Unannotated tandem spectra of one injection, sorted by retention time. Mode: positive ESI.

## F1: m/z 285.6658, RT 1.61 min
msms <- data.frame(mass_to_charge = c(116.0739, 131.0803, 132.0783, 153.0249, 153.0476, 154.0476, 159.0758, 160.0845, 182.1293, 207.1349, 241.1087, 243.1457, 244.1669, 281.8323),
  rel = c(20, 100, 26, 19, 38, 22, 79, 27, 18, 40, 16, 18, 75, 22))

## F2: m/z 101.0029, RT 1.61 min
msms <- data.frame(mass_to_charge = c(80.0195, 88.0035, 88.0240, 97.0287, 101.0028),
  rel = c(7, 6, 30, 19, 100))

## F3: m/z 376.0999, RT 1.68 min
msms <- data.frame(mass_to_charge = c(84.0798, 97.0281, 129.0976, 136.0600, 137.0635, 181.0993, 255.1530, 351.7915, 358.1343, 366.1807, 373.7068, 374.1933, 374.2187, 376.0979),
  rel = c(5, 14, 4, 100, 6, 3, 5, 4, 4, 3, 4, 4, 5, 40))

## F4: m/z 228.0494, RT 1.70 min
msms <- data.frame(mass_to_charge = c(120.0830, 129.1026, 143.1191, 157.0547, 158.0418, 177.0970, 182.0436, 184.1234, 185.0707, 193.0788, 193.1241, 205.0917, 218.9289, 228.0502),
  rel = c(10, 14, 8, 8, 8, 8, 13, 10, 10, 9, 9, 10, 10, 100))

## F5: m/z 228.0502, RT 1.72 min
msms <- data.frame(mass_to_charge = c(86.0963, 107.0058, 116.9886, 139.0416, 154.0571, 157.1360, 166.0611, 179.0873, 200.0592, 204.9674, 213.0870, 214.1094, 218.1068, 228.0473),
  rel = c(31, 14, 14, 14, 24, 14, 16, 13, 34, 15, 19, 13, 18, 100))

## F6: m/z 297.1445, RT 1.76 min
msms <- data.frame(mass_to_charge = c(84.0805, 110.0763, 120.0807, 130.0853, 156.0785, 182.0746, 192.1059, 209.1287, 211.1395, 226.8077, 237.1256, 283.8900, 295.1669, 297.1461),
  rel = c(8, 6, 6, 5, 6, 5, 11, 10, 8, 9, 6, 5, 14, 100))

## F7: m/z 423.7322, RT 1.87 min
msms <- data.frame(mass_to_charge = c(78.0167, 85.0854, 86.0974, 115.0521, 120.0790, 129.1015, 130.0519, 141.1015, 201.1307, 230.1620, 284.1565, 299.1540, 361.2026, 423.7350),
  rel = c(26, 38, 39, 24, 32, 50, 23, 24, 28, 24, 23, 26, 30, 100))

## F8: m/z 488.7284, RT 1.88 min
msms <- data.frame(mass_to_charge = c(120.0804, 175.1202, 177.1028, 255.1457, 272.1679, 276.1342, 288.0802, 343.2064, 347.1721, 424.6989, 425.1985, 458.2413, 479.7205, 488.7260),
  rel = c(74, 7, 8, 11, 7, 17, 8, 7, 8, 16, 5, 8, 8, 100))

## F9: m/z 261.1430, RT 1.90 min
msms <- data.frame(mass_to_charge = c(120.0684, 120.0851, 121.0806, 132.0481, 166.0696, 198.1160, 202.1626, 205.1497, 237.0898, 243.1300, 244.1602, 245.1201, 251.1559, 261.1460),
  rel = c(17, 32, 21, 16, 21, 27, 15, 16, 16, 19, 27, 17, 17, 100))

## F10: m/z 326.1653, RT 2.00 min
msms <- data.frame(mass_to_charge = c(120.0787, 129.1013, 148.0585, 164.1058, 166.0859, 225.1030, 245.1116, 249.1210, 259.1134, 316.6704, 317.1530, 324.1506, 324.1947, 326.1660),
  rel = c(54, 42, 12, 12, 10, 18, 14, 10, 12, 12, 27, 17, 11, 100))

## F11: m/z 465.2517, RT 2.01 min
msms <- data.frame(mass_to_charge = c(84.0789, 129.1000, 136.0738, 173.1276, 187.1084, 197.1067, 241.0385, 244.1297, 244.1675, 272.1259, 379.2287, 412.2158, 462.2482, 465.2503),
  rel = c(32, 39, 30, 32, 31, 36, 27, 38, 27, 32, 28, 26, 48, 100))

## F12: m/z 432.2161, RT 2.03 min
msms <- data.frame(mass_to_charge = c(86.0972, 110.0709, 120.0788, 129.1020, 130.0890, 147.1115, 153.0990, 167.0767, 175.1120, 211.1480, 215.1390, 217.1322, 260.1970, 430.2528),
  rel = c(60, 31, 47, 100, 31, 75, 32, 33, 30, 34, 31, 31, 44, 42))

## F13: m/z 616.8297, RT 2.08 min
msms <- data.frame(mass_to_charge = c(125.0651, 129.1029, 136.0747, 195.1065, 198.1196, 217.0796, 262.1160, 613.8052, 613.9653, 614.3132, 614.3857, 614.8298, 615.2729, 616.8224),
  rel = c(15, 34, 14, 14, 14, 21, 15, 20, 14, 27, 25, 31, 16, 100))

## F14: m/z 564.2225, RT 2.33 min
msms <- data.frame(mass_to_charge = c(86.0964, 120.0798, 129.1006, 133.1005, 155.0797, 162.0213, 179.1045, 264.1004, 300.1259, 309.0939, 435.1783, 554.3008, 562.2896, 564.2184),
  rel = c(27, 28, 32, 19, 19, 31, 25, 18, 19, 19, 32, 18, 31, 100))

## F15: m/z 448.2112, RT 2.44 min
msms <- data.frame(mass_to_charge = c(116.0142, 122.0733, 130.0509, 141.1007, 141.1241, 162.0204, 198.1337, 216.1409, 259.1268, 301.1577, 302.1525, 319.1632, 373.1764, 448.2076),
  rel = c(9, 9, 12, 10, 14, 30, 21, 9, 9, 100, 11, 8, 9, 86))

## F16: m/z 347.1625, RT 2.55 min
msms <- data.frame(mass_to_charge = c(137.0957, 138.0472, 144.0099, 153.8630, 169.0639, 186.1468, 212.1099, 244.1355, 272.0595, 273.0997, 273.1903, 298.1043, 345.1914, 347.1615),
  rel = c(15, 4, 3, 3, 5, 8, 7, 18, 3, 3, 4, 8, 3, 100))

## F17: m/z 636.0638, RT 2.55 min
msms <- data.frame(mass_to_charge = c(86.0953, 120.0801, 252.1082, 308.0869, 446.2536, 466.2313, 493.2479, 521.7232, 557.2665, 570.8292, 631.6044, 633.9318, 634.3270, 636.0593),
  rel = c(31, 28, 19, 23, 32, 29, 21, 26, 22, 15, 14, 28, 15, 100))

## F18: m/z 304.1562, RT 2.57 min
msms <- data.frame(mass_to_charge = c(131.0867, 168.1377, 191.0688, 212.1120, 213.1140, 235.9733, 243.0948, 244.1345, 251.1099, 258.1478, 259.1528, 285.1169, 287.1295, 304.1593),
  rel = c(8, 9, 9, 12, 8, 7, 7, 6, 7, 11, 8, 7, 7, 100))

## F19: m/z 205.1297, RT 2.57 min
msms <- data.frame(mass_to_charge = c(85.0274, 112.0732, 143.0770, 164.0318, 164.1913, 173.0325, 178.1229, 179.0489, 180.9858, 184.0597, 187.0727, 195.0435, 203.0435, 205.1286),
  rel = c(8, 7, 7, 27, 11, 14, 10, 7, 19, 8, 7, 8, 17, 100))

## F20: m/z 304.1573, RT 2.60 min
msms <- data.frame(mass_to_charge = c(79.0477, 131.0915, 163.0591, 200.1649, 201.1631, 205.9659, 221.0363, 226.1237, 260.0943, 281.1139, 285.1143, 287.1319, 289.0715, 304.1552),
  rel = c(11, 13, 10, 16, 15, 10, 10, 12, 11, 23, 13, 20, 10, 100))

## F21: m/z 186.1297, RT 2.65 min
msms <- data.frame(mass_to_charge = c(84.0777, 94.0417, 125.0320, 127.0922, 140.9222, 145.1029, 159.0042, 161.9334, 162.1052, 163.1158, 164.1142, 167.0622, 181.1235, 186.1301),
  rel = c(7, 8, 10, 8, 8, 31, 8, 8, 11, 100, 11, 7, 31, 42))

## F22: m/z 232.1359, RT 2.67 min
msms <- data.frame(mass_to_charge = c(116.0522, 128.1415, 140.1046, 149.0550, 170.9635, 171.1401, 187.0958, 188.9641, 191.1073, 192.0589, 197.0941, 215.0956, 216.1414, 232.1349),
  rel = c(5, 9, 7, 7, 7, 6, 6, 12, 6, 6, 6, 7, 5, 100))

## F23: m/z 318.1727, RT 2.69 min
msms <- data.frame(mass_to_charge = c(107.0447, 119.0877, 182.1513, 200.0729, 206.0938, 214.1811, 238.1721, 240.1442, 247.1140, 265.2558, 284.6883, 286.1413, 307.1562, 318.1725),
  rel = c(11, 13, 29, 11, 12, 19, 11, 21, 11, 12, 11, 13, 12, 100))

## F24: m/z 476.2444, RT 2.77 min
msms <- data.frame(mass_to_charge = c(79.0213, 95.0880, 129.1062, 168.1021, 189.1786, 259.0860, 275.1757, 329.1886, 401.2050, 455.0246, 473.6659, 474.1983, 474.3302, 476.2457),
  rel = c(21, 16, 17, 17, 16, 16, 21, 91, 19, 23, 16, 21, 18, 100))

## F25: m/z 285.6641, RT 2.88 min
msms <- data.frame(mass_to_charge = c(177.0921, 194.0933, 200.1131, 206.1128, 215.1208, 224.1241, 233.1299, 242.1400, 251.1383, 254.1493, 260.1466, 263.1497, 272.1529, 274.1517),
  rel = c(16, 26, 17, 38, 41, 100, 60, 26, 52, 25, 56, 40, 48, 26))

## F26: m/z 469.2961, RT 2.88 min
msms <- data.frame(mass_to_charge = c(161.1305, 355.2617, 411.2207, 419.2540, 419.7629, 428.7674, 429.2339, 431.2790, 446.2775, 447.2429, 448.2375, 457.7867, 465.2470, 467.3099),
  rel = c(20, 23, 24, 25, 32, 19, 34, 20, 29, 100, 23, 55, 36, 23))

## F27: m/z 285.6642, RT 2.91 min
msms <- data.frame(mass_to_charge = c(157.0967, 159.1163, 161.1335, 178.0963, 188.1110, 206.1163, 224.1204, 233.1258, 242.1364, 245.1572, 251.1408, 269.1577, 272.1553, 274.1557),
  rel = c(26, 27, 26, 25, 30, 92, 100, 46, 49, 26, 61, 27, 46, 60))

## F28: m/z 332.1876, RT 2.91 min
msms <- data.frame(mass_to_charge = c(95.0838, 117.0671, 149.1299, 179.1405, 213.1485, 247.0875, 254.9759, 258.1171, 279.2325, 297.2429, 314.1516, 315.1555, 315.2077, 332.1876),
  rel = c(12, 10, 10, 11, 10, 9, 9, 13, 43, 33, 15, 11, 10, 100))

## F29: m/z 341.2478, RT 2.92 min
msms <- data.frame(mass_to_charge = c(98.0565, 157.1016, 159.1131, 160.1199, 167.1035, 175.0744, 198.0805, 231.1392, 265.1378, 282.8449, 307.1726, 325.2635, 339.2038, 341.2450),
  rel = c(12, 12, 26, 14, 15, 14, 13, 17, 20, 13, 14, 17, 20, 100))

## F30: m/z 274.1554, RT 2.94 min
msms <- data.frame(mass_to_charge = c(113.9612, 166.0573, 195.0981, 197.1127, 209.1212, 224.1163, 233.1254, 235.0002, 246.1480, 260.1416, 263.1541, 264.1317, 268.1121, 272.1523),
  rel = c(24, 34, 33, 30, 25, 29, 58, 23, 23, 36, 27, 24, 24, 100))

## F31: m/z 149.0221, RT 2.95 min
msms <- data.frame(mass_to_charge = c(97.9920, 121.0266, 130.0877, 132.0050, 144.9809, 149.0215),
  rel = c(9, 10, 5, 16, 6, 100))

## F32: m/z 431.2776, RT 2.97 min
msms <- data.frame(mass_to_charge = c(133.1015, 143.0848, 186.1410, 219.1365, 230.1444, 279.2052, 319.2448, 337.2507, 355.2364, 356.2697, 373.2686, 391.2838, 407.1834, 431.2760),
  rel = c(6, 5, 4, 5, 5, 5, 5, 8, 5, 5, 11, 5, 4, 100))

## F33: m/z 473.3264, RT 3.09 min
msms <- data.frame(mass_to_charge = c(161.1307, 173.1343, 185.1337, 193.1647, 247.1707, 371.2589, 419.2939, 427.3171, 431.2725, 455.3154, 456.3219, 471.2715, 471.3070, 473.3289),
  rel = c(12, 12, 14, 12, 12, 10, 12, 15, 19, 25, 10, 10, 15, 100))

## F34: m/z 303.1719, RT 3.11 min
msms <- data.frame(mass_to_charge = c(123.1118, 184.0897, 188.9682, 200.0191, 200.1431, 200.1641, 223.1130, 224.1266, 241.1308, 243.0405, 246.0167, 255.2169, 291.9625, 303.1731),
  rel = c(11, 10, 9, 11, 28, 46, 13, 17, 9, 9, 12, 11, 11, 100))

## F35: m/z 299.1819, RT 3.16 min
msms <- data.frame(mass_to_charge = c(160.9987, 181.0956, 200.0039, 210.1021, 216.1239, 238.9654, 254.1192, 258.2815, 260.1653, 268.1853, 278.1373, 279.2314, 297.1439, 299.1839),
  rel = c(8, 8, 9, 10, 8, 10, 8, 13, 8, 13, 17, 10, 38, 100))

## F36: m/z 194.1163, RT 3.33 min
msms <- data.frame(mass_to_charge = c(79.0221, 82.0635, 117.9972, 135.0416, 152.9422, 164.9889, 186.0036, 186.0798, 194.1192),
  rel = c(13, 9, 13, 34, 8, 9, 9, 13, 100))

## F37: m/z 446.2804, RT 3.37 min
msms <- data.frame(mass_to_charge = c(199.1350, 217.1368, 231.1363, 232.1557, 277.1519, 343.1750, 386.2243, 387.1928, 390.1591, 390.2194, 416.2357, 417.2431, 442.3210, 446.2782),
  rel = c(8, 8, 9, 8, 10, 8, 7, 13, 7, 12, 24, 8, 9, 100))

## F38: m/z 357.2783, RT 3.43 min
msms <- data.frame(mass_to_charge = c(121.0995, 133.1025, 135.1142, 147.1191, 149.1371, 163.1073, 163.1488, 175.1069, 209.1546, 235.1683, 243.1716, 327.9453, 339.2442, 357.2805),
  rel = c(6, 7, 13, 7, 6, 6, 9, 10, 6, 7, 8, 8, 9, 100))

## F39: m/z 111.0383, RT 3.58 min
msms <- data.frame(mass_to_charge = c(79.0208, 87.0048, 88.0246, 90.0085, 90.9508, 96.0082, 96.0905, 97.0045, 98.0175, 99.0131, 100.0237, 100.1068, 109.0718),
  rel = c(12, 100, 39, 16, 8, 90, 8, 14, 15, 63, 13, 9, 13))

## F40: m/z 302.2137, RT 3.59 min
msms <- data.frame(mass_to_charge = c(95.0817, 112.0462, 122.0244, 172.9906, 202.0624, 214.9068, 215.1635, 215.9104, 232.9632, 261.1418, 266.1481, 286.8777, 300.2695, 302.2156),
  rel = c(9, 9, 12, 12, 11, 9, 9, 13, 20, 13, 12, 16, 12, 100))

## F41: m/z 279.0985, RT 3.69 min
msms <- data.frame(mass_to_charge = c(119.0822, 143.0008, 148.8837, 149.0183, 209.1194, 209.1570, 211.0664, 223.1745, 236.9815, 238.9962, 239.2317, 241.1234, 261.0402, 279.0980),
  rel = c(14, 7, 9, 6, 8, 6, 8, 7, 10, 9, 6, 9, 8, 100))

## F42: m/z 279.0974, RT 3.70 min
msms <- data.frame(mass_to_charge = c(119.0834, 120.0903, 131.0183, 133.1010, 173.1279, 177.1715, 207.9414, 215.0866, 236.9892, 245.0978, 251.0972, 265.9666, 270.1258, 279.0987),
  rel = c(4, 4, 5, 6, 4, 8, 5, 4, 4, 4, 5, 6, 6, 100))

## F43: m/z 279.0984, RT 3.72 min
msms <- data.frame(mass_to_charge = c(99.0789, 119.0869, 121.1020, 123.0227, 164.9269, 164.9998, 173.1299, 175.0370, 235.1884, 235.9579, 248.1293, 250.0238, 254.9455, 279.0987),
  rel = c(8, 14, 7, 8, 8, 8, 7, 7, 7, 7, 8, 7, 9, 100))

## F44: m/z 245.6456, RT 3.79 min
msms <- data.frame(mass_to_charge = c(84.9610, 167.1005, 168.9186, 170.9222, 171.1161, 180.9780, 191.1834, 198.9954, 203.9969, 216.1247, 225.1294, 233.1293, 234.1398, 241.0683),
  rel = c(34, 32, 39, 42, 35, 80, 37, 33, 41, 38, 86, 41, 100, 34))

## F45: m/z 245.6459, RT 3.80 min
msms <- data.frame(mass_to_charge = c(146.1097, 150.0622, 162.9726, 171.0876, 184.0913, 186.9266, 197.0949, 199.0643, 207.0865, 217.0291, 223.0649, 225.1300, 228.1417, 234.1394),
  rel = c(40, 41, 45, 41, 41, 100, 49, 44, 42, 59, 44, 93, 45, 70))

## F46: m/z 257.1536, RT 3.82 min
msms <- data.frame(mass_to_charge = c(116.0268, 147.1171, 180.0899, 190.0566, 200.1078, 207.0475, 209.0878, 225.0992, 225.1351, 234.1133, 234.1366, 241.1002, 243.1441, 246.1477),
  rel = c(19, 33, 18, 18, 37, 19, 25, 17, 95, 23, 91, 21, 30, 100))

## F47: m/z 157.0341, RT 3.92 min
msms <- data.frame(mass_to_charge = c(76.9274, 79.0214, 83.9764, 109.1042, 120.0845, 126.0317, 134.9725, 139.1120, 146.0115, 157.0314),
  rel = c(8, 100, 8, 6, 6, 8, 7, 10, 7, 13))

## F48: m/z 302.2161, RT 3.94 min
msms <- data.frame(mass_to_charge = c(79.0249, 83.0869, 123.1183, 135.9232, 198.2242, 199.0553, 244.1414, 253.9589, 256.2070, 279.9312, 281.1561, 282.2812, 285.1978, 302.2133),
  rel = c(15, 18, 13, 13, 15, 14, 14, 13, 13, 16, 14, 20, 15, 100))

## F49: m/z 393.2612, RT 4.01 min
msms <- data.frame(mass_to_charge = c(123.0605, 123.1176, 147.1179, 193.1986, 207.0544, 241.0575, 258.7882, 278.2868, 331.1756, 344.1734, 382.1988, 382.6772, 391.2438, 393.2593),
  rel = c(9, 10, 10, 9, 9, 10, 8, 8, 10, 8, 8, 13, 20, 100))

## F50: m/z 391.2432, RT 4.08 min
msms <- data.frame(mass_to_charge = c(81.0704, 123.0438, 150.0272, 265.2745, 336.1608, 337.2010, 343.1447, 352.2121, 355.2651, 357.1634, 369.8030, 389.2200, 389.2536, 391.2426),
  rel = c(8, 11, 13, 8, 9, 9, 10, 9, 12, 10, 12, 8, 11, 100))

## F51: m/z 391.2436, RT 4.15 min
msms <- data.frame(mass_to_charge = c(95.0893, 121.1018, 137.0281, 184.0670, 234.9864, 250.0750, 266.9829, 283.1228, 310.9897, 328.9865, 329.2032, 329.3697, 330.2004, 391.2434),
  rel = c(8, 7, 9, 9, 8, 8, 9, 7, 7, 8, 11, 8, 9, 100))

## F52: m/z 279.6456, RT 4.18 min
msms <- data.frame(mass_to_charge = c(79.0534, 95.0803, 121.1010, 149.0105, 153.0383, 180.9610, 184.0747, 210.9563, 240.0925, 252.0189, 263.1733, 274.0081, 277.2067, 278.1400),
  rel = c(79, 74, 68, 92, 79, 71, 84, 68, 87, 100, 89, 87, 87, 66))

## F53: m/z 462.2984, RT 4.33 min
msms <- data.frame(mass_to_charge = c(133.1013, 137.1353, 142.0253, 145.0968, 191.1437, 203.1416, 290.2826, 325.2719, 328.9633, 393.1484, 425.3375, 426.3434, 443.3587, 462.2973),
  rel = c(16, 10, 11, 12, 13, 11, 34, 11, 10, 10, 11, 16, 20, 100))

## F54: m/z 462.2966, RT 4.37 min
msms <- data.frame(mass_to_charge = c(135.1174, 159.1143, 217.1958, 243.0961, 275.1886, 290.2788, 367.2988, 425.3358, 426.3420, 443.3479, 444.2905, 444.3550, 447.1759, 462.2924),
  rel = c(10, 15, 13, 16, 11, 18, 21, 21, 11, 18, 14, 15, 12, 100))

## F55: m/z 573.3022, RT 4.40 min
msms <- data.frame(mass_to_charge = c(104.1073, 155.0097, 173.0182, 179.9726, 184.0730, 261.0306, 313.2744, 314.2789, 385.2824, 387.2885, 537.2863, 555.2999, 570.3554, 571.3570),
  rel = c(5, 13, 6, 6, 30, 7, 100, 19, 5, 9, 8, 26, 22, 14))

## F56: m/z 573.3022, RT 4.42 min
msms <- data.frame(mass_to_charge = c(98.9851, 184.0754, 198.9740, 239.2386, 313.2192, 313.2724, 314.2775, 387.2925, 425.2874, 537.2743, 555.2891, 570.3586, 571.3181, 571.3531),
  rel = c(4, 7, 4, 4, 6, 100, 21, 5, 4, 6, 21, 12, 4, 8))

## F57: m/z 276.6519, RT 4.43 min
msms <- data.frame(mass_to_charge = c(85.1001, 95.0834, 112.9942, 118.9255, 139.0335, 162.9477, 184.0723, 186.9929, 210.9716, 239.2350, 257.0750, 257.1912, 268.1465, 274.0099),
  rel = c(100, 69, 43, 56, 60, 65, 40, 44, 48, 35, 55, 39, 71, 49))

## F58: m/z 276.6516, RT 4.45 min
msms <- data.frame(mass_to_charge = c(95.0860, 104.1089, 113.8999, 118.9174, 138.1842, 139.0312, 149.0107, 172.9542, 177.0340, 184.0731, 198.9692, 214.9405, 228.9767, 268.1508),
  rel = c(38, 75, 46, 33, 41, 39, 46, 46, 52, 47, 40, 35, 66, 100))

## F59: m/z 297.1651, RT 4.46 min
msms <- data.frame(mass_to_charge = c(95.0884, 184.0657, 196.9306, 214.9402, 237.9949, 239.2345, 240.0958, 252.9535, 256.0033, 270.9669, 274.0080, 277.1489, 279.9031, 280.1535),
  rel = c(35, 33, 63, 22, 45, 32, 56, 28, 100, 38, 24, 26, 23, 24))

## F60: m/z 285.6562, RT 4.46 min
msms <- data.frame(mass_to_charge = c(104.1085, 112.9924, 119.8865, 136.9330, 177.1212, 184.0724, 185.0670, 198.9713, 246.9951, 255.0067, 265.1354, 267.8231, 277.1558, 283.8310),
  rel = c(40, 25, 24, 30, 18, 100, 16, 16, 20, 21, 22, 18, 51, 17))

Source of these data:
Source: Mus musculus
Mass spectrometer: maXis
Sample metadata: health: autism spectrum disorder model
Data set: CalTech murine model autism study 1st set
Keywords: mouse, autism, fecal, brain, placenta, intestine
